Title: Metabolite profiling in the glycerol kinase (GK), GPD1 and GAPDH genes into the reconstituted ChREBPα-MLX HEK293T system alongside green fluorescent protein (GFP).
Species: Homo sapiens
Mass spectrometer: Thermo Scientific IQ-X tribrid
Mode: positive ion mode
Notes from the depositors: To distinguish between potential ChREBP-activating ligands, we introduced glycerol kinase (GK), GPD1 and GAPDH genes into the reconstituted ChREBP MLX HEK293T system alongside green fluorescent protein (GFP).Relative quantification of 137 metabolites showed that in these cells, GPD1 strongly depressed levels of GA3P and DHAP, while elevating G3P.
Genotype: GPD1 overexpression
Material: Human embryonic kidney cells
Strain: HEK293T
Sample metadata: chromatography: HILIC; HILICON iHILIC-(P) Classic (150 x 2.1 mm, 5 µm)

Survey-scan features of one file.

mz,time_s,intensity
220.981,211,3.3e4
90.055,212,6.5e5
318.136,212,6.4e5
251.078,212,4.8e5
83.060,212,3.6e5
86.060,212,3.1e5
137.046,212,2.9e5
125.071,212,2.3e5
485.171,212,2.2e5
317.139,212,1.6e5
289.034,212,1.3e5
339.121,212,5.0e4
787.604,212,4.3e4
378.074,212,3.3e4
150.113,213,3.6e5
436.229,213,1.5e5
461.211,213,9.6e4
116.034,213,6.1e4
296.030,213,4.6e4
219.260,213,3.5e4
184.097,215,2.9e5
175.108,215,1.7e5
224.128,215,1.4e5
355.095,215,1.1e5
352.106,215,6.5e4
260.124,215,4.1e4
129.102,215,3.4e4
220.128,216,4.8e5
356.092,216,4.6e5
172.097,216,3.0e5
221.116,216,2.5e5
86.096,216,2.5e5
125.071,216,2.3e5
220.134,216,2.1e5
340.118,216,1.9e5
248.128,216,1.7e5
101.071,216,1.2e5
484.174,216,5.4e4
316.151,216,5.1e4
421.200,216,4.5e4
